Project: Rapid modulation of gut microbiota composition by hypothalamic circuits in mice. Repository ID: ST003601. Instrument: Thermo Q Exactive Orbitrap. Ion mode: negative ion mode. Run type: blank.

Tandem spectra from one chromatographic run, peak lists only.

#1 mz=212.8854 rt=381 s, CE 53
61.9884 663
68.9960 86
91.9908 115
94.0744 57
120.9002 999
135.8788 57
158.9132 62
184.9039 86
210.8586 59

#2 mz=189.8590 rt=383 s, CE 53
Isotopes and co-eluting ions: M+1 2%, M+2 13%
61.9883 999
143.8665 762
161.8771 448
189.8589 81

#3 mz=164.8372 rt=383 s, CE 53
96.9610 33
102.9597 7
149.0098 9
164.8373 999

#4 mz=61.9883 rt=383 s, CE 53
61.9883 999

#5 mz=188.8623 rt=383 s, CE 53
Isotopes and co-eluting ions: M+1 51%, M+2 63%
61.9883 999
62.9854 56
62.9927 48
91.9875 35
91.9929 63
124.8927 113
135.9268 35
141.8694 50
142.8698 352
143.8673 56
159.8798 53
160.8805 232
188.8604 45

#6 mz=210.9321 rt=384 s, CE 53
56.9913 104
68.9959 999
91.9889 189
91.9939 155
154.9484 310

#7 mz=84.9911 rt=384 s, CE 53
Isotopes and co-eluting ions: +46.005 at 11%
51.7090 57
63.4861 60
67.8649 62
74.2826 63
84.9912 999

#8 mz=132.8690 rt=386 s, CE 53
56.0146 9
64.9550 8
68.9958 295
71.0141 9
86.0754 10
91.9914 11
112.9871 48
132.8693 999

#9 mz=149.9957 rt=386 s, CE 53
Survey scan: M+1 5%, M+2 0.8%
58.1890 213
60.4109 213
91.8293 215
94.8154 235
106.0061 682
107.1961 227
149.9957 999

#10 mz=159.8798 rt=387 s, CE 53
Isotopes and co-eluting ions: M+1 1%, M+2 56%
61.9883 295
91.9901 46
113.9145 38
141.8694 999
159.8800 769

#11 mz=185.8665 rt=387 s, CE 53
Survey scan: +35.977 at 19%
61.9883 999
91.9898 25
139.8741 632
139.9039 116
157.8846 439
185.8665 61

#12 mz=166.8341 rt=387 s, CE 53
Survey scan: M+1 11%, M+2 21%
68.9958 555
69.0096 218
138.9303 70
138.9838 89
166.8347 999

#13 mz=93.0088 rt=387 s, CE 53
52.9841 176
64.0068 239
65.0146 964
65.9988 367
93.0104 999

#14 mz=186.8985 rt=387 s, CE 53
51.0801 25
61.9884 999
91.9919 48
122.8957 296
159.8803 44
162.8976 30
186.8990 61

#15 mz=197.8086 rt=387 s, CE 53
61.9884 999
68.9960 80
91.9901 84
107.0373 44
112.9876 47
141.9135 53
142.9503 47
143.0684 44
160.8429 72
162.8408 385
197.8091 73

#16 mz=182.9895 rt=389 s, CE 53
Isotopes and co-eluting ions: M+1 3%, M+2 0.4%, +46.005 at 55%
68.9959 999
112.9870 262

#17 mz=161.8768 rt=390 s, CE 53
61.9885 165
68.0115 56
91.9902 86
95.0525 59
99.9269 77
143.8666 999
161.8770 939

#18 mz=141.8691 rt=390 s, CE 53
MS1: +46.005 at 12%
63.0467 144
91.9882 159
91.9937 143
116.1113 165
141.8695 999

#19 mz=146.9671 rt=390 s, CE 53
61.9883 999
87.9260 51
102.9500 40
123.9479 23

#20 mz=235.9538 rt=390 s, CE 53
61.9883 999

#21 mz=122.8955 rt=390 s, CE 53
53.0310 352
76.9704 840
91.9923 786
94.0994 363
122.8956 999

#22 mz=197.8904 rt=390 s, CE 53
61.9884 999
68.9959 128
91.9924 86
103.9220 59
160.8432 149
162.8402 367

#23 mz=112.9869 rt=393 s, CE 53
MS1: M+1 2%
68.9958 999
112.9872 44

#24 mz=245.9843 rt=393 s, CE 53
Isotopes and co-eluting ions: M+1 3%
61.9884 999

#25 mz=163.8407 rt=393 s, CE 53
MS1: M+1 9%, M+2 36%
61.9883 101
66.0097 999
79.9422 49
82.0294 44
91.9919 108
145.8633 155
163.8411 451

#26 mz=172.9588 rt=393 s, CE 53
76.9703 219
91.9917 31
94.9817 71
127.8717 38
128.8797 310
154.9487 999
172.9590 110

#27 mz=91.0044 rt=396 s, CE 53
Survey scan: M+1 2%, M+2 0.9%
51.8980 794
57.1245 850
58.2333 999
64.5396 949
78.7515 902

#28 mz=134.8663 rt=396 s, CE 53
82.9616 8
91.9918 11
134.8668 999

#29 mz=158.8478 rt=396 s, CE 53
57.9861 34
68.9958 344
91.9894 68
108.8755 44
116.8642 47
158.8480 999

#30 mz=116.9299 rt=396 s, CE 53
58.9723 21
67.9214 22
68.0036 20
73.0296 41
85.0642 22
91.9926 37
99.9268 999
116.9301 561

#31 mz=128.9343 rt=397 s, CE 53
73.9033 102
84.9437 999
91.9913 128

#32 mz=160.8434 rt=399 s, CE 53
91.9906 9
136.9356 5
151.0758 6
160.8434 999

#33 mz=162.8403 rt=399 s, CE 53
91.9900 11
118.9941 9
121.9661 6
162.8405 999

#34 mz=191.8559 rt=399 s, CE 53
61.9883 999
63.9926 32
66.0098 46
91.9922 28
145.8637 554
163.8742 380
191.8563 65

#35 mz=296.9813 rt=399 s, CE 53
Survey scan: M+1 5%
68.9959 999
112.9871 145
183.0135 27
214.9152 51

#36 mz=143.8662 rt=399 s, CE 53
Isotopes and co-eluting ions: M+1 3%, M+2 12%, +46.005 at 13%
63.5084 177
88.3738 222
91.9910 311
124.2350 228
143.8665 999

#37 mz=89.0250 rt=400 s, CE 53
60.9933 202
61.6411 141
71.2680 121
89.0251 999

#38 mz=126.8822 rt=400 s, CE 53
82.9465 999
126.8828 222

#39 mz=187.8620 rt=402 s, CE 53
61.9884 999
141.8695 767
159.8800 383
187.8620 71

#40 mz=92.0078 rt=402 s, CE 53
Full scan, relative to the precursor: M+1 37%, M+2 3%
66.1841 847
66.5355 909
71.0522 860
72.8517 999
73.3651 914

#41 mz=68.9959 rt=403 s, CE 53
57.4668 849
59.9076 999

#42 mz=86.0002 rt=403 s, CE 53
52.9665 48
83.7589 64
86.0001 999

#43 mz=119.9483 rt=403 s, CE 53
54.0616 24
55.8206 24
61.9884 999
66.6282 28
85.3741 29
97.7233 30
107.2041 31

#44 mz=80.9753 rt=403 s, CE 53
54.6017 999

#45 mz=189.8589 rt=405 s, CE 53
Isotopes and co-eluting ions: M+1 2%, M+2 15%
61.9884 999
143.8666 765
161.8771 473
189.8592 85

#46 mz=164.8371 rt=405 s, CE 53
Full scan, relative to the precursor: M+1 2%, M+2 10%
63.0197 6
65.9986 8
91.9917 11
96.9611 22
104.9893 7
108.9387 9
112.1465 7
153.0681 7
159.9464 7
164.8373 999

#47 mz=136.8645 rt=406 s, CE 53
65.9985 20
91.9914 38
92.9206 110
93.0352 42
102.8980 24
136.8642 999

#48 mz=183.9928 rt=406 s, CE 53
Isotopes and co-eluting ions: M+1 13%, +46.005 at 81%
68.9959 999
69.9993 420
80.0264 24
84.0923 31
86.0003 35
112.9872 109
113.9904 162
137.9067 180
141.8857 29

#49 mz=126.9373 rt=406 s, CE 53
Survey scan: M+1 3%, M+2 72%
53.0386 52
69.0592 60
82.9466 999

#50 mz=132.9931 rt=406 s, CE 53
68.9958 999
91.9928 61
95.1250 40
112.9867 192

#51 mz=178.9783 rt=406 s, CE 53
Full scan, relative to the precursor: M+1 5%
68.9048 63
75.8950 51
84.9913 999
91.9930 69
99.9721 60
105.1119 51
158.9523 124

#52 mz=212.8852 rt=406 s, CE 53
61.9883 785
68.9959 63
120.9003 999
124.0936 55
184.9040 106

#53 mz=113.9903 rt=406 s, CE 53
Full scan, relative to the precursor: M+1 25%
57.9946 80
65.9037 82
68.9959 999
69.9993 839
70.0301 108
91.9271 94
91.9894 107
93.9154 88
108.8976 90

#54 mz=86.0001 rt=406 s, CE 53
66.2047 838
71.2167 914
73.0683 867
76.7735 999
79.4243 868

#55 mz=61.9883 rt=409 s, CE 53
61.9883 999

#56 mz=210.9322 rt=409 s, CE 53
61.0471 98
68.9959 999
109.0964 95
112.9871 140
120.1264 107
154.9492 308

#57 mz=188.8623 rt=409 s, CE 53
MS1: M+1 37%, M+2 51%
55.0136 25
61.9882 999
62.9852 93
85.9305 46
87.9258 44
100.9544 43
119.8700 33
124.8927 148
141.8696 56
142.8695 312
143.1238 35
143.8663 52
159.8796 39
160.8807 198
161.8770 37
188.8614 46

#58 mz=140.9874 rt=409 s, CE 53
52.8855 62
68.9959 999
91.9888 123
91.9941 107
120.4316 75

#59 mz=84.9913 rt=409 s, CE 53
51.5002 51
60.9110 68
74.7330 62
84.9912 999

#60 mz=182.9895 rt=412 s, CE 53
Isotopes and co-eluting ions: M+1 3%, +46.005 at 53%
68.9958 999
112.9871 275

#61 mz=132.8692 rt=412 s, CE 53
68.9958 230
84.1195 8
91.9932 11
112.9870 41
132.8692 999

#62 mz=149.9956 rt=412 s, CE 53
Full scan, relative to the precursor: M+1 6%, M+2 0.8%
53.1078 186
59.6762 162
60.4816 175
61.5119 184
68.7899 192
76.1594 194
106.0059 508
122.0013 201
149.9958 999

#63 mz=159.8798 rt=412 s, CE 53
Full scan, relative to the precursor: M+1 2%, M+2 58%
61.9883 323
91.9928 40
121.0748 24
131.1073 27
133.9302 30
134.8420 30
141.8694 999
159.8801 754

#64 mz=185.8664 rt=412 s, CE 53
61.9883 999
81.9762 20
91.9891 28
139.8741 621
139.9045 83
157.8846 392
185.8670 42

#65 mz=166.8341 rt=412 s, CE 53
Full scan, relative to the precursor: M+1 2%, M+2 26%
50.0567 65
63.9935 81
68.9958 536
69.0097 272
82.0384 84
166.8344 999

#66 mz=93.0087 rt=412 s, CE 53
51.9584 152
64.0068 173
65.0146 999
65.9987 190
93.0104 830

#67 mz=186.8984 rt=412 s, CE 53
61.9883 999
85.1207 33
91.9910 40
122.8958 368
141.8692 57
142.0397 30
169.8809 32
186.8989 51

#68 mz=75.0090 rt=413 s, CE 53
50.5589 51
60.9123 59
60.9849 55
62.0362 57
75.0091 999

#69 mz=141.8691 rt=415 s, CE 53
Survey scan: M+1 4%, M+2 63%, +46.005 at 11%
56.9350 118
65.9819 119
91.9932 207
141.8691 999

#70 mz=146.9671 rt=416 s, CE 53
58.9589 38
61.9883 999
87.9261 117
91.9891 24
102.9500 84
103.9214 26
105.9367 29
123.9481 52

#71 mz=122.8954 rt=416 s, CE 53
76.9703 505
80.1045 323
85.9502 330
91.9888 796
91.9942 698
94.9816 484
122.8959 999

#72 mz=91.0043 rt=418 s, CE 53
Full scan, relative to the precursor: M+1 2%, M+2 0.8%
50.0761 738
64.5874 710
67.9929 746
75.6010 892
87.2996 999

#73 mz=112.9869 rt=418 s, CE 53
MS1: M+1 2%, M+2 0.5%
68.9959 999
112.9870 39

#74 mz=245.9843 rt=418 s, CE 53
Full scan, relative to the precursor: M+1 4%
61.9884 999
